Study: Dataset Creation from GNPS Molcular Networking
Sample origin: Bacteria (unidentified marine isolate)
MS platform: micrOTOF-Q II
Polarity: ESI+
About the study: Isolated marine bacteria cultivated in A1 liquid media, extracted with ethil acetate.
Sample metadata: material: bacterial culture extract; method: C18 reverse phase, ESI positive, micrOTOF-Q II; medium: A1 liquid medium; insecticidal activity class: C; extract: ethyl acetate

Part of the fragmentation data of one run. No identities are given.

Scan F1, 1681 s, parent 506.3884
95.0871:999 109.0958:459 111.0443:340 113.0826:289 133.0811:318 161.0765:289 255.2309:311 256.1159:333 261.1608:289 267.1751:333 268.2321:577 277.1557:340 280.1888:422 299.2473:355 300.2008:303 307.2032:370 323.2425:414 359.2086:548 393.2839:325 423.3024:355 435.2112:303 455.3378:399 473.3510:392 487.2591:392 490.2809:311 491.3662:495 504.2536:555 504.4486:651

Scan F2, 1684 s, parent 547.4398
95.0795:15 109.0609:17 111.0765:22 113.0835:16 255.2423:22 256.2322:15 282.1756:16 292.0335:15 294.2323:25 308.2320:16 351.2445:25 378.2807:36 385.2838:15 398.7350:14 400.2690:15 403.2205:14 409.2688:17 414.3060:15 416.9906:16 445.2438:17 484.1872:16 494.2642:15 494.4617:17 504.2962:15 532.2816:23 545.3817:99 545.7926:15 547.4374:999

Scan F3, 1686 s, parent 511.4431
91.0504:360 93.0671:122 95.0821:629 105.0748:444 107.0804:626 109.1001:510 110.0937:150 111.1111:259 114.0884:197 119.0887:219 121.0979:613 123.1079:110 131.0891:130 135.1123:111 240.1866:340 254.2470:299 255.2421:117 258.2136:148 378.3010:526 458.3871:253 459.3805:698 460.3839:214 476.4154:502 477.4014:225 494.4309:343 495.4107:106 509.3860:285 511.4417:999

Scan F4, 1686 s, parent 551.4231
95.0815:9 109.0831:7 255.2322:11 268.2130:9 277.2112:12 278.2065:6 279.2387:7 294.2517:8 296.2585:19 297.2511:11 298.3446:7 311.2141:9 313.1749:11 318.1984:6 329.2022:8 341.3402:8 355.2495:25 356.2809:9 385.2372:6 517.3784:6 518.4032:6 532.3439:6 533.4027:8 534.3121:8 548.4297:252 549.1204:8 549.4217:317 551.4250:999

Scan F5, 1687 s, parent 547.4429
91.0476:223 105.0621:244 120.0366:163 133.0681:130 142.1095:133 163.1140:130 255.1236:148 263.1369:160 277.1586:205 281.2289:139 291.2050:253 292.1675:223 293.2082:184 294.2265:175 298.3323:139 344.1879:208 361.0579:130 371.2715:139 411.3024:745 412.3046:157 412.8204:169 429.8361:133 485.3445:172 512.2851:151 515.3484:160 523.3167:136 532.4541:181 545.3831:999

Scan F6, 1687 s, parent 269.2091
95.0793:825 97.0093:492 103.0779:809 105.0760:634 109.0736:999 111.0851:619 121.1045:603 135.1139:349 147.1094:349 195.1875:127 253.1384:507 253.2954:254

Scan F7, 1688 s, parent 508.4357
91.0491:410 95.0841:794 97.0803:198 105.0643:242 107.0811:719 109.1040:335 111.0859:391 121.0981:246 123.1064:309 124.1200:209 254.2423:485 268.2253:813 272.2485:224 284.2253:283 286.2301:552 287.2378:339 371.1868:227 371.2726:216 423.3148:380 424.3079:276 459.3755:335 474.2780:239 476.4064:999 477.3847:279 490.2616:343 494.4042:317 495.4373:216 506.3988:734

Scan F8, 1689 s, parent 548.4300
294.2271:8 296.2570:7 298.3445:5 403.2126:6 411.2901:13 445.3016:5 545.3939:9 546.4026:34 548.4255:999

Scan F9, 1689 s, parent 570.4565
95.0787:67 109.0965:36 119.0814:37 133.0785:74 268.2273:138 269.2060:36 270.2459:44 273.2192:37 282.2513:46 286.2365:57 287.2366:33 291.2288:77 292.2345:37 301.1687:54 303.2455:43 327.1962:80 331.2630:58 335.2597:59 355.2093:122 371.2264:999 372.2224:111 403.3037:38 508.4282:85 509.4322:38 553.4299:252 554.4358:64 557.4008:128 570.4639:237

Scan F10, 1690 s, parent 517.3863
107.0812:35 176.0918:23 261.1750:54 264.1827:22 270.0708:112 281.2081:142 288.0891:161 312.1224:29 330.1426:22 331.1457:22 344.0762:95 367.2833:27 374.1183:22 378.3033:59 379.2876:45 381.2892:47 386.1299:29 404.1271:84 423.1729:42 432.1430:21 471.3193:20 499.3885:59 503.3027:22 514.3611:22 514.5484:22 515.2306:58 515.3491:75 517.3853:999

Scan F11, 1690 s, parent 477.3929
95.0844:657 101.0770:500 103.0546:513 111.0725:644 133.1124:592 272.1843:552 280.2165:723 281.0726:565 281.2576:500 292.1449:697 292.2064:513 301.1313:513 305.8930:592 320.2677:657 330.1542:631 339.2448:920 346.2630:526 351.2162:539 385.0906:881 414.3281:565 434.3241:592 441.3197:683 459.2223:999 460.3329:644 474.3899:644 474.5146:539 475.1693:513 475.3349:710

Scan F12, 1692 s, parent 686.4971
95.0808:68 111.1107:58 133.0823:61 255.2272:426 256.2286:69 270.0305:97 280.2179:166 292.0478:59 292.2136:56 299.2581:58 343.2821:69 349.2528:65 372.1557:65 423.2865:69 429.0816:79 437.3943:60 547.4384:97 548.4273:338 549.4282:129 551.4122:169 552.4415:83 573.4043:262 574.4105:105 608.4177:61 669.4762:464 670.4815:157 684.5333:63 686.5042:999

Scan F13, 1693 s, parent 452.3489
95.0781:631 97.0590:368 103.0768:359 107.1068:386 126.0885:377 141.1300:482 183.1091:377 260.2826:403 264.1631:491 267.0976:999 275.8293:324 284.8106:421 285.1896:333 292.1132:421 302.2743:386 308.2439:324 320.2346:508 335.2720:403 402.2943:359 413.2891:377 413.3753:447 415.3100:517 419.3134:438 424.1712:324 427.1595:482 434.3676:342 435.2412:692 450.4131:351

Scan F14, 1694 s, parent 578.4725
95.0729:15 265.9742:16 268.2234:12 269.1888:14 271.2530:16 273.2321:12 285.1546:12 286.1496:13 291.2284:22 292.2108:18 293.1753:13 304.8318:12 327.2573:17 334.3129:12 337.2481:12 338.1786:13 345.1668:20 347.2745:12 361.2753:26 378.3960:17 380.3000:19 407.2453:20 423.2866:14 482.3538:12 500.3441:13 575.4316:48 576.4387:94 578.4702:999

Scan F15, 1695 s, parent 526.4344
105.0700:45 109.0983:71 119.0843:34 121.1032:49 133.0839:34 256.2247:91 268.2251:167 269.2249:83 270.0283:31 270.2389:137 271.2394:129 272.2298:64 283.1703:44 286.2379:197 287.2434:36 291.2270:106 296.1879:37 299.0942:34 311.1912:68 327.1977:999 328.2040:109 335.2676:32 337.1069:36 492.4003:35 508.4392:91 509.4121:138 510.4303:50 524.3838:87

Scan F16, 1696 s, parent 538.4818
95.0805:93 97.0675:108 105.0779:71 107.0816:99 109.0982:76 121.0975:105 128.1349:71 251.2005:61 254.2455:163 255.2556:80 266.2488:112 267.2452:91 269.2132:317 270.2397:161 276.1947:69 277.1984:94 280.2900:74 284.2529:141 404.3765:68 480.2639:116 505.4088:89 517.0884:62 519.4445:111 521.3309:65 522.4534:178 535.3522:450 536.3629:999 536.5783:317

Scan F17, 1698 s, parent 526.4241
95.0798:90 97.0944:34 105.0718:82 107.0810:65 109.1029:82 123.1061:37 133.0853:77 257.2292:36 268.2245:170 270.2404:126 271.2225:58 272.2199:96 279.1963:42 283.1789:61 286.2440:152 287.2394:52 288.2283:42 291.2286:115 311.1808:87 327.1958:999 328.1985:179 473.4196:61 491.3865:74 508.4334:157 509.4049:347 510.4091:64 513.3666:43 524.4420:60

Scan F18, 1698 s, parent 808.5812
118.0760:226 119.0705:207 272.0761:192 278.2008:207 287.0946:266 298.1598:197 335.2531:226 341.3281:192 369.3673:187 404.2920:197 413.2973:202 415.3076:276 423.3167:458 479.0262:202 525.3698:202 562.6556:212 565.9693:221 654.4294:226 657.4333:310 695.4244:197 716.5226:192 732.5242:217 747.5892:241 775.5696:276 791.5344:226 792.5263:271 794.5192:266 808.5696:999

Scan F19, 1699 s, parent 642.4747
95.0762:101 105.0613:81 121.0984:80 255.2300:999 256.2343:241 281.2065:97 343.2818:117 355.2601:123 356.2661:151 406.3199:80 415.2471:107 430.9156:132 431.3325:82 519.3539:80 537.3688:90 538.3912:154 555.3885:208 573.4138:470 574.4035:372 575.4092:178 587.4122:93 591.4114:123 609.3748:158 625.4531:629 626.4542:327 627.4533:178 640.4745:362 642.4733:671

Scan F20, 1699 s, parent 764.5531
261.2224:145 280.1901:80 291.2253:153 301.1209:85 334.2488:118 369.2376:114 376.3594:77 377.2642:85 423.1767:73 423.2910:130 430.9287:71 515.2308:101 540.4188:117 541.4109:69 555.3904:135 577.5115:517 578.5126:85 579.5205:137 613.4323:204 614.4338:132 631.3311:74 674.6495:82 690.4989:109 747.5073:231 748.5270:186 749.3586:88 749.4886:83 764.5509:999

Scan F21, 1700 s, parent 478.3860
276.2233:17 427.3531:8 459.2786:7 476.3685:203 476.8343:7 478.3845:999

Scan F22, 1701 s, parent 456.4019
91.0517:199 93.0664:387 94.0593:139 95.0806:455 97.0583:355 100.0689:170 101.0922:134 103.0197:122 107.0846:396 109.0993:338 111.0794:656 114.0897:204 121.0998:231 123.1108:126 128.1073:139 167.1402:143 254.2439:999 255.2502:233 265.2302:112 281.2194:129 286.3062:112 287.1459:158 319.9688:119 339.2188:131 438.3987:185 439.3691:134 440.3531:197 454.4232:319

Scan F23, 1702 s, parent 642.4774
255.2350:728 256.2414:155 270.0397:198 302.6954:76 333.2619:87 355.2602:113 372.7611:79 373.2635:106 381.3094:93 385.1833:109 459.2718:102 519.3722:78 537.3845:252 538.3912:146 555.3969:273 573.4178:999 574.4155:305 575.4127:87 588.4114:101 591.4047:288 605.4638:89 608.3756:82 609.3873:162 625.4416:571 626.4470:332 627.4684:80 640.4655:319 642.4751:774

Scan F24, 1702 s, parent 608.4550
281.0508:49 285.0138:85 299.0602:234 300.0628:58 355.0703:999 356.0690:334 357.0653:76 371.1024:48 373.0805:42 402.9625:51 415.0362:67 418.9919:82 419.9963:39 489.0548:79 490.0567:37 521.3890:42 537.3865:46 539.4025:170 540.4019:59 555.3973:102 556.4048:40 557.4159:226 558.4299:71 573.4085:105 574.4174:76 575.4281:261 576.4363:49 577.1188:57

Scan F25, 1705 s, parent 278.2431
83.8691:509 92.1304:94 93.0316:886 125.0521:716 130.0502:999 151.8214:226 258.2203:848 263.0147:302

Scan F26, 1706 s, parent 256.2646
95.0812:8 100.0752:6 102.0889:129 109.0968:10 111.0896:5 116.1070:23 256.2637:999

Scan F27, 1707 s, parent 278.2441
48.0644:149 93.0268:617 95.0654:786 121.0283:872 125.0239:999 257.8626:106

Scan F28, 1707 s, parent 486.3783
104.0554:56 106.0830:64 107.0756:106 121.0679:101 132.0503:58 133.0837:67 134.0879:131 275.1556:54 278.2418:153 287.2363:115 291.2285:536 299.2474:209 305.2454:58 325.1949:89 333.1595:92 335.2625:297 343.2100:100 347.1764:115 348.1732:117 349.1917:161 363.2094:999 364.2121:251 393.2411:55 449.3998:109 451.3669:56 469.3549:157 470.3586:94 484.2730:62

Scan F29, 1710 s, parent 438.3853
105.0666:122 109.1089:125 114.0834:148 133.0820:129 239.1395:151 273.0286:125 273.1364:157 283.2079:209 291.1960:125 292.0601:479 299.2486:125 301.1334:199 302.1679:129 303.1876:180 304.2599:125 313.2537:151 315.2773:135 324.0836:999 335.2448:125 348.2185:135 361.2226:129 382.1700:132 390.2003:125 399.1775:167 404.2916:125 419.2910:180 421.3592:614 422.1910:251

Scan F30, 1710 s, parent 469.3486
93.0718:64 97.1049:54 98.0536:69 98.9910:49 107.0849:55 109.1005:94 122.1132:55 139.9941:54 283.1936:88 299.2576:999 300.2590:174 314.2015:51 328.2867:48 331.1750:108 350.2531:51 353.2970:71 364.0234:56 366.2108:56 372.2386:49 378.3412:48 385.1744:78 389.2037:49 435.2602:88 435.3802:57 451.3589:84 452.3924:62 467.2917:166 467.4523:70
